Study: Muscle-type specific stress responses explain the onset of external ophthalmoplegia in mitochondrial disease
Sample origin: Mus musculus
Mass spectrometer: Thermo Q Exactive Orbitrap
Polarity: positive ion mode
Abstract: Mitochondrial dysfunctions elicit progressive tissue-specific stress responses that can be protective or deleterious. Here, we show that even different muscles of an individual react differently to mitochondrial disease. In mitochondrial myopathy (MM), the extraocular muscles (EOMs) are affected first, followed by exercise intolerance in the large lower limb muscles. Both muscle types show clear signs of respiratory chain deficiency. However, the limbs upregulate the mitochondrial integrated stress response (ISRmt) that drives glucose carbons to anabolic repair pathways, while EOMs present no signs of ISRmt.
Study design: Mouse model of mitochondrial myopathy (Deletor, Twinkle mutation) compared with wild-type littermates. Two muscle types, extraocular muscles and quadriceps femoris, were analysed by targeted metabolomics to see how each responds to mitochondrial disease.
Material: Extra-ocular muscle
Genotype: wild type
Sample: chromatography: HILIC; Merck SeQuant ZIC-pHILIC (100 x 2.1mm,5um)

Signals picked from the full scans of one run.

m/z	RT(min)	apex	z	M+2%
74.096	0.07	2.2e7	-	-
83.060	0.20	2.9e6	-	-
74.096	0.34	5.4e6	-	-
118.086	0.68	5.0e6	-	-
118.086	0.78	5.5e6	-	-
74.096	0.86	5.0e6	-	-
83.060	0.92	2.8e6	-	-
83.060	1.24	2.8e6	-	-
118.086	1.26	7.8e6	-	-
74.096	1.28	5.3e6	-	-
74.096	1.40	4.6e6	-	-
118.086	1.86	7.8e6	-	-
74.096	1.86	4.4e6	-	-
79.383	2.05	5.3e6	-	-
714.468	2.13	2.3e8	1	12
79.384	2.13	1.1e7	-	-
79.495	2.13	4.6e6	-	-
680.480	2.13	3.9e6	1	12
536.165	2.15	6.3e6	1	27
299.258	2.21	4.6e7	1	2
316.285	2.23	2.5e7	1	2
502.316	2.23	9.1e6	1	9
281.247	2.23	7.5e6	1	-
359.315	2.23	3.2e6	1	-
271.227	2.25	1.1e7	1	-
297.242	2.25	9.2e6	1	3
330.264	2.25	8.9e6	1	-
313.237	2.25	8.1e6	1	-
295.227	2.25	7.9e6	1	-
376.342	2.25	5.5e6	1	-
288.253	2.25	5.5e6	1	-
416.228	2.25	3.2e6	1	-
279.232	2.31	3.3e6	1	-
338.342	2.33	2.8e7	1	3
454.291	2.33	1.5e7	1	5
348.311	2.33	8.4e6	1	4
390.321	2.33	8.1e6	1	-
313.274	2.33	5.5e6	-	-
336.326	2.33	4.1e6	1	-
311.258	2.33	4.1e6	1	-
355.284	2.33	4.0e6	1	-
373.295	2.33	4.0e6	1	-
285.206	2.33	3.6e6	1	-
302.233	2.33	3.3e6	-	-
317.269	2.33	3.0e6	1	-
352.321	2.33	2.9e6	1	-
392.310	2.33	2.9e6	-	-
267.195	2.33	2.9e6	-	-
331.284	2.35	6.1e6	1	-
269.211	2.35	3.0e6	1	-
282.279	2.38	6.8e6	1	-
390.313	2.38	5.5e6	-	-
330.300	2.38	3.0e6	1	-
290.196	2.40	4.2e6	-	-
258.243	2.40	3.6e6	-	-
270.083	2.42	5.7e6	1	10
280.263	2.44	4.3e6	1	-
393.251	2.44	2.9e6	1	-
309.227	2.44	2.8e6	1	-
316.212	2.46	2.2e7	1	2
480.308	2.46	4.3e6	-	-
199.133	2.46	3.7e6	1	-
213.148	2.46	3.6e6	1	-
243.183	2.52	7.9e6	-	-
268.191	2.52	6.7e6	1	-
228.196	2.52	5.5e6	1	-
202.144	2.52	4.4e6	-	-
227.164	2.52	3.4e6	1	-
202.180	2.56	3.1e6	1	-
251.185	2.58	2.1e7	1	-
244.191	2.58	9.3e6	1	-
226.180	2.58	4.4e6	1	-
432.280	2.62	3.1e6	-	-
171.102	2.62	3.1e6	-	-
185.117	2.62	3.1e6	-	-
290.269	2.65	2.7e7	1	2
215.128	2.65	3.0e6	1	-
174.149	2.67	9.1e7	-	-
388.254	2.69	4.7e6	1	-
288.093	2.69	2.9e6	1	-
193.143	2.73	2.0e7	1	-
420.259	2.73	8.1e6	1	4
174.149	2.75	1.2e8	1	-
344.228	2.75	6.9e6	1	-
210.170	2.75	6.0e6	1	18
172.133	2.75	5.8e6	-	-
220.110	2.75	5.5e6	1	-
302.196	2.77	7.6e7	1	2
262.238	2.77	4.2e7	1	1
274.274	2.79	3.2e7	1	-
118.086	2.79	8.3e6	-	-
201.112	2.79	5.8e6	1	-
260.222	2.79	3.6e6	1	-
165.112	2.79	3.6e6	-	-
298.114	2.81	4.4e7	1	9
156.138	2.81	2.0e7	1	-
300.202	2.81	1.3e7	1	-
315.140	2.81	1.3e7	1	11
218.139	2.81	4.0e6	1	-
283.175	2.81	3.9e6	1	-
216.196	2.85	6.1e6	1	-
209.138	2.85	3.2e6	-	-
346.222	2.85	2.8e6	1	-
234.206	2.87	1.3e8	1	1
239.149	2.87	4.5e7	1	2
256.175	2.87	4.1e7	1	1
256.131	2.87	8.1e6	1	-
246.243	2.89	6.0e7	1	-
183.102	2.89	9.4e6	1	-
165.091	2.89	4.0e6	1	-
402.212	2.89	3.6e6	1	-
167.107	2.89	2.9e6	-	-
192.159	2.91	7.1e8	1	-
195.123	2.91	1.6e8	1	1
142.123	2.91	3.8e7	1	-
212.149	2.91	2.5e7	1	3
232.191	2.91	7.9e6	1	10
204.123	2.91	7.5e6	-	-
187.096	2.91	7.2e6	1	-
169.086	2.91	6.9e6	1	-
310.178	2.91	4.1e6	1	-
88.075	2.91	3.5e6	-	-
176.128	2.91	3.1e6	-	-
191.091	2.91	3.1e6	-	-
266.151	2.93	2.6e7	1	-
190.107	2.93	6.4e6	1	7
188.128	2.93	6.0e6	1	-
170.117	2.93	5.7e6	-	-
155.070	2.93	2.8e6	-	-
59.061	2.95	4.3e6	-	-
260.186	2.95	3.1e6	1	-
114.091	2.96	5.7e6	1	-
104.071	2.98	4.1e6	-	-
151.096	3.02	1.0e7	1	-
168.123	3.04	6.0e6	1	-
128.107	3.06	5.1e6	1	-
59.061	3.08	6.9e6	-	-
118.086	3.10	2.0e7	-	-
198.052	3.12	1.3e7	1	-
181.026	3.14	1.6e7	1	-
184.170	3.14	9.9e6	1	-
212.095	3.14	7.7e6	1	-
222.052	3.14	5.6e6	1	-
171.113	3.14	3.6e6	-	-
142.123	3.20	1.1e7	-	-
59.061	3.27	1.1e7	-	-
220.118	3.31	3.6e6	1	-
123.055	3.33	2.6e7	-	-
59.061	3.33	1.4e7	-	-
74.096	3.35	6.6e6	1	-
83.060	3.37	4.1e6	-	-
74.096	3.45	6.0e6	-	-
83.060	3.51	3.9e6	-	-
124.059	3.51	3.3e6	-	-
123.055	3.58	9.1e7	-	-
59.061	3.58	1.8e7	1	-
74.096	3.58	6.3e6	-	-
83.060	3.58	4.4e6	-	-
218.211	3.60	2.4e8	1	1
83.060	3.66	3.8e6	-	-
123.055	3.68	1.1e8	-	-
124.059	3.74	6.2e6	-	-
59.061	3.82	2.0e7	-	-
69.045	3.82	7.2e6	-	-
142.123	3.84	2.8e6	-	-
83.060	3.89	4.3e6	-	-
69.045	3.93	1.8e7	-	-
59.061	3.93	1.8e7	-	-
69.045	3.99	2.0e7	-	-
69.045	4.03	2.2e7	-	-
59.061	4.09	1.3e7	-	-
272.185	4.11	3.3e6	1	-
69.045	4.13	2.7e7	-	-
151.096	4.15	2.8e6	-	-
246.206	4.19	5.1e7	1	1
69.045	4.19	2.7e7	-	-
102.091	4.21	3.4e6	-	-
123.055	4.23	2.5e8	1	-
266.151	4.23	3.8e7	1	-
467.324	4.23	2.4e7	1	-
188.128	4.23	3.9e6	-	-
170.118	4.23	3.9e6	-	-
298.097	4.23	3.7e6	-	-
176.038	4.23	3.3e6	-	-
148.043	4.23	3.0e6	-	-
85.065	4.23	3.0e6	-	-
190.107	4.23	2.8e6	-	-
202.180	4.24	2.0e9	1	1
102.091	4.24	5.0e6	-	-
260.185	4.24	4.6e6	-	-
69.045	4.26	7.8e7	-	-
203.178	4.26	5.9e6	-	-
324.204	4.28	3.2e6	-	-
70.048	4.30	1.2e7	1	-
148.097	4.30	4.3e6	-	-
130.086	4.30	3.2e6	-	-
60.045	4.30	2.9e6	-	-
69.045	4.32	3.6e8	1	-
69.045	4.34	3.3e8	1	-
209.102	4.34	3.6e6	-	-
69.045	4.38	1.8e8	1	-
153.066	4.38	4.3e6	1	-
104.071	4.38	3.3e6	-	-
250.093	4.40	5.6e6	1	-
59.061	4.42	3.0e7	-	-
118.086	4.44	1.3e7	1	-
59.061	4.46	2.9e7	-	-
246.170	4.46	1.2e7	1	-
74.096	4.46	5.3e6	-	-
59.061	4.50	3.0e7	-	-
134.081	4.52	6.3e6	1	-
83.060	4.55	3.4e6	-	-
59.061	4.57	3.6e7	-	-
69.045	4.61	2.5e7	-	-
74.096	4.65	4.8e6	-	-
59.061	4.71	4.1e7	1	-
138.128	4.71	3.2e6	-	-
59.061	4.73	3.9e7	1	-
69.045	4.73	1.0e7	-	-
150.112	4.85	3.9e6	1	-
220.118	4.89	7.5e7	1	1
251.160	4.89	4.1e6	1	-
202.107	4.89	3.8e6	-	-
59.061	4.94	5.1e7	-	-
83.060	4.94	3.2e6	-	-
138.128	4.96	8.7e6	-	-
232.154	5.00	7.4e7	1	1
59.061	5.00	5.4e7	1	-
304.300	5.02	3.8e7	1	-
138.128	5.02	1.0e7	1	1
212.095	5.02	9.8e6	1	-
150.113	5.02	5.8e6	1	-
59.061	5.04	5.4e7	1	-
104.071	5.06	3.1e6	-	-
83.060	5.08	3.6e6	-	-
144.138	5.14	5.6e6	-	-
59.061	5.22	6.2e7	-	-
59.061	5.26	6.3e7	-	-
144.138	5.27	7.4e6	1	-
74.096	5.29	4.5e6	1	-
83.060	5.29	3.1e6	1	-
59.061	5.33	7.1e7	-	-
268.104	5.37	3.0e8	1	1
269.101	5.37	4.1e6	-	-
182.102	5.37	2.9e6	-	-
83.060	5.39	3.4e6	-	-
59.061	5.43	7.3e7	1	-
83.060	5.45	3.3e6	-	-
258.170	5.51	5.2e6	1	-
59.061	5.55	7.3e7	1	-
59.061	5.60	7.8e7	1	-
74.096	5.60	4.8e6	-	-
83.060	5.62	3.4e6	-	-
59.061	5.64	7.3e7	-	-
136.062	5.72	3.6e7	1	-
230.248	5.74	6.3e6	-	-
114.066	5.76	9.4e6	-	-
59.061	5.78	7.7e7	-	-
59.061	5.86	7.9e7	1	-
59.061	5.97	7.9e7	1	-
114.066	6.01	7.8e7	1	-
227.125	6.01	1.6e7	1	1
83.060	6.01	3.5e6	-	-
115.070	6.01	3.5e6	1	-
74.096	6.03	4.7e6	-	-
59.061	6.05	8.4e7	1	-
172.119	6.05	3.1e6	-	-
83.060	6.07	3.5e6	-	-
74.096	6.13	4.3e6	-	-
218.139	6.15	2.9e7	1	1
166.086	6.15	8.9e6	-	-
158.118	6.15	6.6e6	-	-
59.061	6.19	8.6e7	1	-
59.061	6.23	8.7e7	1	-
83.060	6.29	3.2e6	-	-
158.118	6.30	8.5e6	1	-
59.061	6.38	8.6e7	-	-
229.155	6.38	5.8e7	1	1
74.096	6.38	4.7e6	-	-
83.060	6.38	3.6e6	-	-
166.086	6.40	1.4e8	-	-
120.081	6.40	1.7e7	-	-
59.061	6.42	7.9e7	-	-
167.089	6.48	1.3e7	1	-
446.219	6.48	2.9e6	1	4
59.061	6.50	8.7e7	-	-
137.081	6.56	1.7e7	1	1
154.107	6.56	2.9e6	1	-
137.046	6.65	3.0e7	-	-
59.061	6.73	9.2e7	-	-
138.043	6.83	3.5e6	-	-
59.061	6.85	1.0e8	-	-
74.096	6.85	4.5e6	-	-
195.099	6.89	3.1e6	1	-
137.046	6.91	3.0e8	1	-
83.060	6.91	3.2e6	-	-
61.040	6.93	2.2e7	-	-
273.084	6.93	1.3e7	1	-
138.043	6.93	4.4e6	1	-
202.216	6.95	3.9e6	-	-
61.040	6.99	4.0e7	-	-
61.040	7.00	4.9e7	-	-
76.076	7.00	3.2e6	-	-
59.061	7.02	1.1e8	-	-
61.040	7.02	5.8e7	-	-
74.096	7.02	5.2e6	-	-
61.040	7.04	7.1e7	-	-
144.102	7.04	1.7e7	-	-
61.040	7.06	7.6e7	-	-
61.040	7.08	9.7e7	1	-
61.040	7.10	9.6e7	1	-
83.060	7.12	3.0e6	-	-
61.040	7.14	1.1e8	1	-
144.102	7.14	2.6e7	-	-
102.066	7.14	3.7e6	1	-
121.072	7.18	1.4e7	1	-
61.040	7.20	1.1e8	1	-
74.096	7.24	4.8e6	-	-
132.102	7.26	2.5e7	-	-
76.076	7.26	1.7e7	1	-
276.101	7.31	2.8e6	1	-
59.061	7.37	1.1e8	1	-
74.096	7.37	5.2e6	-	-
262.165	7.37	4.5e6	1	-
83.060	7.37	3.2e6	-	-
132.102	7.45	9.1e7	1	-
86.096	7.45	1.1e7	1	-
133.105	7.45	6.1e6	1	-
268.140	7.45	5.3e6	1	3
83.060	7.45	3.1e6	-	-
59.061	7.53	1.1e8	-	-
74.096	7.62	4.3e6	-	-
202.180	7.64	4.6e6	-	-
204.136	7.66	6.5e6	-	-
85.028	7.66	5.2e6	-	-
118.086	7.68	8.7e7	-	-
205.121	7.68	4.9e6	-	-
204.123	7.72	1.5e9	1	1
137.046	7.72	2.3e7	-	-
127.073	7.72	3.9e6	-	-
58.065	7.74	4.5e6	-	-
59.061	7.76	7.2e7	-	-
321.202	7.76	2.9e6	1	-
137.046	7.82	8.4e7	-	-
59.061	7.82	7.2e7	-	-
83.060	7.82	3.6e6	-	-
400.182	7.88	3.6e6	-	-
118.081	7.90	4.7e6	-	-
176.139	7.91	6.4e7	1	-
235.165	7.91	5.6e6	1	-
118.086	7.93	6.5e8	1	1
119.090	7.93	3.7e7	1	1
58.065	7.93	5.4e6	-	-
59.061	7.95	7.6e7	-	-
269.088	7.97	1.1e8	1	1
537.169	7.97	2.5e7	1	5
138.043	7.97	3.1e6	-	-
137.046	7.99	2.0e8	1	-
59.061	7.99	9.0e7	-	-
150.058	8.01	2.7e7	1	4
418.139	8.01	3.0e6	1	-
59.061	8.03	9.7e7	1	-
133.032	8.03	8.7e6	1	6
327.141	8.07	1.7e7	1	-
164.092	8.07	7.1e6	1	-
59.061	8.09	1.2e8	1	-
59.061	8.13	1.3e8	1	-
139.050	8.13	3.5e7	1	1
333.075	8.13	9.2e6	1	3
74.096	8.13	4.9e6	-	-
59.061	8.15	1.3e8	1	-
248.149	8.15	8.3e7	1	1
83.060	8.15	3.3e6	-	-
241.155	8.15	2.8e6	-	-
201.052	8.17	6.1e6	1	-
138.055	8.19	3.4e6	-	-
59.061	8.22	1.4e8	1	-
60.064	8.22	4.0e6	-	-
59.061	8.24	1.4e8	1	-
74.096	8.30	5.3e6	-	-
59.061	8.32	1.5e8	-	-
59.061	8.36	1.5e8	-	-
205.097	8.36	2.0e7	1	1
473.178	8.36	4.5e6	1	5
188.071	8.38	1.4e7	1	-
59.061	8.40	1.5e8	-	-
104.071	8.40	3.3e6	-	-
138.055	8.42	6.0e7	1	-
139.058	8.42	4.8e6	1	-
59.061	8.46	1.5e8	1	-
59.061	8.55	1.6e8	-	-
104.071	8.55	4.0e6	-	-
74.096	8.59	4.9e6	-	-
59.061	8.61	1.6e8	-	-
83.060	8.67	2.8e6	-	-
104.071	8.69	6.3e6	-	-
60.064	8.69	4.4e6	-	-
487.178	8.73	8.4e6	1	5
244.093	8.77	1.0e7	1	-
59.061	8.79	1.6e8	1	-
